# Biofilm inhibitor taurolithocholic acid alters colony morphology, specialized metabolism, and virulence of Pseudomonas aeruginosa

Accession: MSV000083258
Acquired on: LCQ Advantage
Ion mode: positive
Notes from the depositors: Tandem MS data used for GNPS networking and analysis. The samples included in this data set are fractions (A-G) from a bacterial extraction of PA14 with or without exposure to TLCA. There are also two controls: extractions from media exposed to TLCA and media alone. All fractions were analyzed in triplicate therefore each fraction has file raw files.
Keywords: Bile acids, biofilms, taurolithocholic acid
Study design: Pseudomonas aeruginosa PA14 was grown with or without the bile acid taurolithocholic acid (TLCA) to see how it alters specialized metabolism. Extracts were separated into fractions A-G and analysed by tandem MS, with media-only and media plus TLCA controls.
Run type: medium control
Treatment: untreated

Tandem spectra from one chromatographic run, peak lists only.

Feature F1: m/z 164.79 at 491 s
150.49 100
132.66 90
131.78 63
149.55 53
164.88 22
133.47 15
120.51 15
146.73 10
104.79 10
135.15 8
122.61 7
88.77 5
147.79 4
68.93 4

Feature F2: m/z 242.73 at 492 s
242.84 100
198.23 27
196.39 13
224.57 11
208.68 7

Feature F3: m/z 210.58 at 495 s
148.83 100
192.67 53
177.66 45
210.92 35
164.68 30
196.40 29
182.76 24
163.63 23
140.38 19
146.70 14
166.77 12
195.11 11
94.74 10
122.52 9
142.70 8
137.85 7
165.41 5
154.48 5

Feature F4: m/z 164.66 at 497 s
132.60 100
150.44 77
149.52 65
133.64 47
164.66 30
131.41 30
104.69 19
119.34 17
120.69 13
135.94 12
93.68 8
114.43 6
143.80 4
122.24 4

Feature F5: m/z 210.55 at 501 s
148.71 100
192.64 48
166.93 37
210.79 30
182.84 28
177.44 19
164.60 17
174.02 12
191.76 11
105.05 9
175.01 8
152.46 7
172.52 6
140.90 5
178.80 5

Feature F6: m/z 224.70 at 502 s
180.74 100
224.75 63
178.64 50
177.88 45
196.69 45
147.73 35
206.79 31
205.57 30
187.80 24
195.10 19
164.83 15
148.84 13
210.67 13
188.61 11

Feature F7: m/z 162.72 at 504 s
162.74 100
148.49 35
130.54 30
106.68 23
104.54 16
149.49 9
144.71 9
106.01 7
88.80 7
129.54 6
134.38 6
101.71 5
152.65 4
118.72 1

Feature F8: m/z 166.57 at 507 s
148.61 100
134.49 59
166.59 50
120.12 50
152.40 48
104.67 43
122.63 32
129.55 25
108.95 22
133.52 19
149.68 18
136.70 13
151.42 12
120.98 11
106.61 9
147.29 4

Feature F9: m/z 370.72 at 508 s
354.72 100
110.68 15
258.77 8
128.63 8
298.52 6
240.72 5
272.21 4

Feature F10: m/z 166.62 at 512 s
148.84 100
152.44 68
157.32 39
106.68 39
104.65 38
119.94 38
134.68 30
133.69 30
166.72 22
148.23 20
138.62 12
122.60 6
132.80 4

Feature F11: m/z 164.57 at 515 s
132.67 100
150.48 69
149.58 61
133.50 49
131.62 37
120.65 20
148.34 17
146.69 16
104.86 11
117.42 10
96.89 9
134.79 8
89.50 6

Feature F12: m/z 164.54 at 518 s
150.43 100
131.60 75
132.71 68
164.88 67
149.56 52
104.62 32
118.75 29
133.51 25
90.05 19
107.53 19
120.86 17
162.76 13
147.01 13
136.96 12
145.67 12
105.64 5
119.84 5

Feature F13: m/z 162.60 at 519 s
148.47 100
162.87 95
104.79 60
106.71 34
130.77 33
116.42 31
129.63 31
118.72 30
136.51 25
88.81 23
117.73 17
144.72 16
147.19 15
133.49 14
134.44 13
112.06 12
68.48 12
74.82 7

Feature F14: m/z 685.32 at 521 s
359.34 100
685.11 36
642.10 22
256.07 19
429.49 19
428.66 18
596.82 15
343.28 10
340.92 6

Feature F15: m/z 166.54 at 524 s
148.73 100
134.63 65
138.83 61
166.78 59
104.60 51
133.63 24
121.44 21
120.49 21
138.22 15
108.78 14
124.47 11
152.28 6

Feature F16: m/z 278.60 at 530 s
204.55 100
148.90 68
166.76 26
246.65 24
255.59 21
247.37 17
265.80 14
198.75 12
217.64 12
242.51 11
250.76 10
182.66 9
162.84 7
259.89 7
214.72 6
250.01 6

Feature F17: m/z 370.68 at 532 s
354.65 100
323.57 19
353.52 18
258.73 13
320.18 10
146.71 7
284.74 6
327.78 6
128.65 6

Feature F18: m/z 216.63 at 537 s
198.75 100
216.79 75
194.48 43
202.70 23
110.06 19
184.94 19
197.66 18
173.82 16
115.82 16
160.58 13
188.38 12
113.78 11
142.73 11
204.47 10
183.61 10
98.40 8
155.48 7
199.79 6
146.45 5

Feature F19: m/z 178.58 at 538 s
104.73 100
178.85 58
134.64 49
146.57 46
163.55 38
160.86 33
152.80 30
148.72 26
73.64 22
101.47 15
160.03 13
167.50 13
149.67 7

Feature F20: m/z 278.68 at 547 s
204.42 100
148.80 59
263.69 47
250.17 19
266.83 17
231.55 17
252.76 17
233.04 13
185.28 12
203.18 9
264.73 9
180.28 8
165.87 6
166.72 6
234.40 5
278.64 5

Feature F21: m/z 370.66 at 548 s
354.78 100
128.64 33
330.29 32
146.53 13
370.57 13
341.68 12
240.79 5

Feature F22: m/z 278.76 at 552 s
204.54 100
278.53 14
216.81 12
233.15 11
148.78 11
269.92 10
264.32 9
201.43 8
260.90 8
222.48 6
140.63 5
214.77 5
243.11 4

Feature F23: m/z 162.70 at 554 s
162.77 100
106.67 88
118.56 41
130.83 33
116.66 21
129.56 16
104.79 13
105.55 11
134.71 8
148.25 8
143.81 7
88.78 6
128.47 6
145.48 4

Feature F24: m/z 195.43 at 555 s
162.54 100
181.40 29
180.49 25
176.76 18
179.48 9
163.52 9
124.67 8
168.86 8
110.88 8
165.18 7
161.73 6

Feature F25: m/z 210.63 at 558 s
148.85 100
192.62 46
170.12 25
140.55 19
82.70 16
177.58 13
174.96 11
200.64 8
180.43 8
195.51 8
138.69 7
124.79 6
154.82 5
188.36 5
164.71 5
191.60 4

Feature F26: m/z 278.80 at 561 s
204.57 100
166.41 18
148.66 17
264.64 9
261.54 7
246.90 7

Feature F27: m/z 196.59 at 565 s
163.61 100
181.37 54
164.60 19
178.60 10
167.79 10
126.52 5
140.57 5
182.49 4

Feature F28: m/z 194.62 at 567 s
161.50 100
179.50 99
162.58 41
194.68 32
176.60 16
178.86 14
180.59 8
124.50 6
167.11 5
175.53 4

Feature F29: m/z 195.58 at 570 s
163.54 100
162.63 32
181.48 16
180.53 14
112.97 9
148.61 9
178.80 6
179.50 6
160.04 6
167.56 5

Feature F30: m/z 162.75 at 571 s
162.71 100
130.28 41
148.31 40
118.83 14
144.64 9
120.72 8
106.78 7
132.78 6
152.10 4
102.63 4
105.86 4
88.70 4
131.39 3
151.09 2
133.66 2

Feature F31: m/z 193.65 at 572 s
179.32 100
161.61 88
164.55 16
193.69 9
153.11 8
166.28 8
175.69 7
148.17 4

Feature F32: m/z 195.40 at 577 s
162.59 100
195.03 33
163.67 25
132.45 19
180.18 18
177.65 17
176.87 10
167.10 8
133.08 7
192.94 6
193.86 6
168.34 6
160.77 6
88.77 5

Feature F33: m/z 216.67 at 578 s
198.67 100
217.02 48
111.13 37
130.68 18
110.41 15
197.87 15
154.74 12
184.67 10
202.28 10
68.81 10
179.98 10
152.68 8
178.83 8
156.72 8
214.77 5

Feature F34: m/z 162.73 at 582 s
162.83 100
148.55 46
144.83 39
130.82 35
118.76 34
106.60 31
105.05 13
134.66 10
149.67 7
147.72 7
102.81 6
88.40 5
131.52 4
116.47 4

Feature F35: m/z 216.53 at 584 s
198.61 100
150.80 20
158.23 17
126.52 16
183.47 15
204.63 15
200.93 12
82.58 10
169.95 10
184.68 6
187.44 5

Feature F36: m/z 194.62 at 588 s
179.54 100
161.58 97
162.64 32
166.89 18
180.59 13
175.72 9
176.53 5
163.57 5

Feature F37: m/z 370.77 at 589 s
354.60 100
146.56 26
258.66 17
370.76 16
365.25 11
356.45 9
110.69 7
145.95 6
341.27 5
240.29 4

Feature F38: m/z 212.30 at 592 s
194.69 100
149.76 40
148.53 29
168.01 22
179.52 15
185.47 14
202.52 13
176.42 12
166.87 9
151.05 5
169.64 4

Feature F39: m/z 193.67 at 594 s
179.50 100
161.46 79
193.72 16
174.84 15
160.17 14
177.16 9
146.52 8
116.67 8
121.69 7
178.57 7
156.69 4

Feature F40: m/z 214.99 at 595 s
214.74 100
126.76 96
191.62 59
182.69 58
212.78 52
157.74 40
196.57 24
195.64 19
143.66 17
168.30 15
111.73 14
178.80 14
200.76 12
170.50 12

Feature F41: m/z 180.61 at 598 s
122.82 100
162.80 67
148.65 61
104.71 54
136.85 23
149.59 23
180.71 21
165.51 19
152.86 13
138.73 11
105.83 10
134.89 9
147.82 9
166.65 7

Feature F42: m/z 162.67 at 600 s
162.82 100
148.51 73
118.61 66
143.77 34
130.47 29
88.78 28
106.60 20
104.69 18
144.86 13
99.18 11
87.80 10
133.82 9
160.68 4
129.59 4
116.88 3

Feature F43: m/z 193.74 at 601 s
179.44 100
161.56 84
193.87 44
116.80 22
178.37 14
174.37 14
132.74 9
130.75 7
150.34 7

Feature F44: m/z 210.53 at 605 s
148.86 100
210.44 67
195.37 65
192.40 53
181.99 49
193.00 46
177.51 43
82.75 38
196.27 37
203.38 33
178.46 28
182.76 20
126.26 13
180.61 12
149.47 12
179.59 11
96.70 11
183.75 9
163.42 9

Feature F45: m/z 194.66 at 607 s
179.48 100
161.70 28
160.97 22
166.79 14
162.49 10
192.56 9
180.43 8
176.78 8
88.53 7
176.08 5

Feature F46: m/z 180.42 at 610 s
162.59 100
149.18 36
104.80 26
163.80 12
86.84 11
122.65 9
166.44 8
148.04 7
180.47 6

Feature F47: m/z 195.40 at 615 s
162.61 100
180.40 55
80.51 27
163.60 26
176.88 15
132.65 14
179.58 11
166.55 8
88.41 8
119.54 6
188.74 6
82.27 6
150.42 4
177.95 4

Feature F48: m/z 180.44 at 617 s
162.64 100
122.67 37
180.60 27
147.51 14
148.62 14
166.49 13
165.61 10
105.71 8
149.84 6
152.63 5

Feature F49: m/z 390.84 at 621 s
148.86 100
278.62 81
166.63 61
260.48 19

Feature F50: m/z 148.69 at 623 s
116.56 100
134.48 61
147.05 20
148.77 18
72.67 18
102.56 16
130.64 15
129.99 10
120.30 7
84.68 6
104.65 6

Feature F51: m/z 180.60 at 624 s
162.65 100
104.63 35
180.77 30
152.12 23
149.50 16
146.50 14
105.69 11
150.64 11
148.69 10
144.80 8
165.40 4

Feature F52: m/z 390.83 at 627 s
148.84 100
278.60 72
166.63 58
260.25 18

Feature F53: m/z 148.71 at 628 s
148.86 100
116.60 99
134.26 67
130.64 35
102.29 18
115.63 12
129.65 12
60.73 8
72.74 7
138.38 5

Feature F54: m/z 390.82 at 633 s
148.88 100
278.68 71
166.64 49
260.29 25
278.06 5

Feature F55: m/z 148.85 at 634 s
116.47 100
148.92 71
134.42 48
138.56 13
102.56 10
87.00 10
72.73 9
130.98 7

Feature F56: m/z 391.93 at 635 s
278.63 100
148.86 95
166.68 39
260.34 35
112.48 7
258.91 6
166.02 5
279.72 5
149.67 5

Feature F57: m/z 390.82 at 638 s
148.88 100
278.58 71
166.68 45
260.33 17
112.57 6

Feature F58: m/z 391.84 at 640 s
148.87 100
278.65 89
166.63 55
260.40 36
258.84 6
279.61 6
277.84 5

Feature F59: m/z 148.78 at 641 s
116.57 100
148.87 43
134.58 15
120.48 15
131.14 8
102.48 5
84.63 5

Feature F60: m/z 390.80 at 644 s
148.86 100
278.65 68
166.66 41
260.61 8
259.87 7
112.46 4
